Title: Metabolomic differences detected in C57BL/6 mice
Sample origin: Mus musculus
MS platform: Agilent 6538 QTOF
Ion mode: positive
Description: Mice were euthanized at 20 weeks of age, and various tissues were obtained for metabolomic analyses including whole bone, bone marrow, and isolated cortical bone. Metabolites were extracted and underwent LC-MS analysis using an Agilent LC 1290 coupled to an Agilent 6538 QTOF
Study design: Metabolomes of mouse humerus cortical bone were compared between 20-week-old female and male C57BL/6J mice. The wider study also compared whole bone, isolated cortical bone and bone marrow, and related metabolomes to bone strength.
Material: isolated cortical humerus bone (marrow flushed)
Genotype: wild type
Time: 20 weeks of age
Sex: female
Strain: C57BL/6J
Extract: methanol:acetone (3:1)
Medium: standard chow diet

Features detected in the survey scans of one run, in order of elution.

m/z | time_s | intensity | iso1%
120.964 | 590 | 5.3e3 | -
232.886 | 590 | 1.0e3 | -
1559.910 | 591 | 1.4e3 | -
292.869 | 591 | 1.4e3 | -
133.072 | 591 | 1.1e3 | -
437.183 | 591 | 1.1e3 | -
193.159 | 591 | 1.0e3 | -
353.263 | 593 | 1.9e3 | -
128.948 | 593 | 1.9e3 | -
220.880 | 594 | 3.1e3 | -
198.121 | 594 | 1.6e3 | -
121.964 | 594 | 1.3e3 | -
246.857 | 595 | 1.7e3 | -
213.886 | 597 | 2.4e3 | -
111.943 | 598 | 4.4e3 | -
166.133 | 598 | 2.5e3 | -
158.946 | 598 | 1.5e3 | -
105.068 | 599 | 1.1e3 | -
120.968 | 601 | 4.0e3 | -
139.100 | 601 | 2.1e3 | -
204.889 | 602 | 2.6e3 | -
1243.958 | 602 | 1.1e3 | -
226.948 | 603 | 2.6e3 | -
172.089 | 603 | 1.1e3 | -
267.119 | 603 | 1.0e3 | -
220.875 | 605 | 2.2e3 | -
178.884 | 605 | 1.5e3 | -
132.063 | 605 | 1.5e3 | -
123.962 | 610 | 5.1e3 | -
272.873 | 610 | 1.3e3 | -
107.070 | 610 | 1.1e3 | -
222.895 | 610 | 1.1e3 | -
226.152 | 612 | 1.5e3 | -
175.118 | 612 | 1.5e3 | -
116.947 | 612 | 1.4e3 | -
289.119 | 612 | 1.3e3 | -
172.856 | 612 | 1.3e3 | -
177.950 | 612 | 1.1e3 | -
126.965 | 613 | 4.0e3 | -
226.158 | 613 | 1.4e3 | -
381.291 | 613 | 1.4e3 | -
116.102 | 614 | 1.4e3 | -
282.902 | 614 | 1.0e3 | -
141.953 | 616 | 3.6e3 | -
144.923 | 616 | 1.6e3 | -
161.981 | 616 | 1.6e3 | -
158.959 | 617 | 2.0e3 | -
217.103 | 618 | 4.7e3 | 18
179.904 | 618 | 1.3e3 | -
250.174 | 621 | 1.2e3 | -
111.940 | 623 | 3.2e3 | -
534.033 | 623 | 1.0e3 | -
166.128 | 624 | 2.6e3 | -
161.101 | 624 | 1.1e3 | -
137.962 | 625 | 4.2e3 | -
285.271 | 625 | 2.3e3 | -
139.104 | 625 | 2.1e3 | -
200.852 | 625 | 1.9e3 | -
241.877 | 627 | 2.0e3 | -
237.869 | 627 | 1.1e3 | -
157.891 | 627 | 1.0e3 | -
231.900 | 628 | 3.6e3 | -
215.124 | 628 | 1.7e3 | -
114.088 | 628 | 1.6e3 | -
266.880 | 628 | 1.0e3 | -
120.964 | 629 | 4.5e3 | -
161.977 | 629 | 1.8e3 | -
243.936 | 631 | 1.4e3 | -
157.886 | 631 | 1.0e3 | -
137.102 | 633 | 4.3e3 | -
259.108 | 633 | 1.1e3 | -
291.187 | 635 | 1.1e3 | -
305.154 | 638 | 1.9e3 | -
437.183 | 638 | 1.1e3 | -
126.965 | 639 | 3.4e3 | -
137.106 | 640 | 4.1e3 | -
555.798 | 640 | 1.2e3 | -
198.125 | 642 | 1.1e3 | -
217.097 | 643 | 4.4e3 | -
105.068 | 643 | 1.1e3 | -
115.956 | 644 | 3.9e3 | -
159.965 | 644 | 1.1e3 | -
213.881 | 646 | 1.6e3 | -
318.871 | 646 | 1.3e3 | -
240.839 | 647 | 1.2e3 | -
172.861 | 648 | 1.4e3 | -
285.276 | 651 | 1.6e3 | -
301.134 | 653 | 1.4e3 | -
128.960 | 654 | 1.7e3 | -
132.063 | 654 | 1.3e3 | -
578.063 | 657 | 1.3e3 | -
143.991 | 658 | 3.0e3 | -
193.928 | 658 | 2.2e3 | -
161.977 | 658 | 2.2e3 | -
166.128 | 658 | 2.0e3 | -
285.271 | 658 | 1.5e3 | -
148.110 | 661 | 2.4e3 | -
157.886 | 661 | 1.5e3 | -
243.936 | 662 | 1.7e3 | -
120.964 | 663 | 3.6e3 | -
128.948 | 663 | 1.7e3 | -
116.102 | 663 | 1.5e3 | -
215.119 | 665 | 1.8e3 | -
139.104 | 665 | 1.7e3 | -
126.089 | 665 | 1.6e3 | -
177.950 | 666 | 1.1e3 | -
234.902 | 666 | 1.1e3 | -
250.174 | 666 | 1.0e3 | -
265.881 | 666 | 1.0e3 | -
164.925 | 667 | 3.0e3 | -
324.892 | 667 | 1.1e3 | -
126.961 | 669 | 3.4e3 | -
140.915 | 669 | 1.8e3 | -
158.959 | 669 | 1.6e3 | -
197.910 | 669 | 1.5e3 | -
137.102 | 672 | 4.4e3 | -
175.118 | 673 | 1.3e3 | -
144.923 | 673 | 1.3e3 | -
381.291 | 674 | 1.2e3 | -
159.965 | 674 | 1.2e3 | -
143.995 | 676 | 3.6e3 | -
114.914 | 676 | 2.6e3 | -
133.072 | 676 | 1.3e3 | -
158.066 | 676 | 1.0e3 | -
200.852 | 677 | 1.2e3 | -
107.070 | 677 | 1.2e3 | -
104.954 | 677 | 1.0e3 | -
231.905 | 678 | 3.4e3 | -
111.940 | 678 | 2.4e3 | -
282.902 | 680 | 1.1e3 | -
120.078 | 682 | 1.3e3 | -
121.964 | 682 | 1.0e3 | -
141.957 | 684 | 2.8e3 | -
220.880 | 684 | 2.5e3 | -
193.923 | 684 | 1.9e3 | -
104.104 | 685 | 1.4e3 | -
240.839 | 685 | 1.3e3 | -
241.882 | 685 | 1.3e3 | -
176.136 | 685 | 1.1e3 | -
272.873 | 687 | 1.1e3 | -
137.106 | 688 | 3.7e3 | -
157.886 | 688 | 1.6e3 | -
139.100 | 688 | 1.5e3 | -
111.943 | 689 | 2.7e3 | -
213.886 | 691 | 1.9e3 | -
267.113 | 691 | 1.3e3 | -
114.914 | 692 | 2.9e3 | -
243.936 | 692 | 1.2e3 | -
217.097 | 693 | 4.4e3 | -
115.956 | 693 | 3.4e3 | -
126.089 | 693 | 1.5e3 | -
215.119 | 693 | 1.3e3 | -
289.155 | 693 | 1.2e3 | -
120.968 | 695 | 3.4e3 | -
241.877 | 695 | 2.1e3 | -
152.901 | 695 | 2.1e3 | -
109.099 | 695 | 1.2e3 | -
132.899 | 696 | 1.5e3 | -
437.183 | 696 | 1.2e3 | -
114.955 | 697 | 2.5e3 | -
184.883 | 699 | 4.5e3 | -
285.276 | 699 | 2.2e3 | -
242.873 | 699 | 1.0e3 | -
126.961 | 702 | 2.7e3 | -
140.919 | 702 | 1.8e3 | -
254.866 | 702 | 1.1e3 | -
158.959 | 703 | 1.5e3 | -
120.964 | 704 | 3.6e3 | -
318.871 | 704 | 1.2e3 | -
111.940 | 706 | 2.8e3 | -
116.102 | 707 | 1.4e3 | -
643.853 | 707 | 1.0e3 | -
285.271 | 708 | 1.9e3 | -
175.118 | 708 | 1.9e3 | -
185.882 | 708 | 1.0e3 | -
172.089 | 710 | 1.1e3 | -
217.097 | 711 | 3.9e3 | -
166.133 | 711 | 1.5e3 | -
243.936 | 711 | 1.3e3 | -
437.190 | 711 | 1.3e3 | -
140.915 | 712 | 1.7e3 | -
655.109 | 714 | 1.2e3 | -
213.886 | 715 | 1.5e3 | -
221.874 | 715 | 1.3e3 | -
226.158 | 715 | 1.3e3 | -
222.895 | 715 | 1.2e3 | -
128.960 | 715 | 1.2e3 | -
239.234 | 715 | 1.1e3 | -
172.856 | 717 | 1.1e3 | -
111.943 | 718 | 2.2e3 | -
144.923 | 719 | 1.1e3 | -
216.120 | 721 | 1.3e3 | -
114.955 | 723 | 2.0e3 | -
237.869 | 723 | 1.3e3 | -
146.077 | 723 | 1.2e3 | -
160.176 | 723 | 1.1e3 | -
120.968 | 725 | 2.9e3 | -
111.940 | 725 | 2.7e3 | -
139.104 | 725 | 1.6e3 | -
134.887 | 725 | 1.5e3 | -
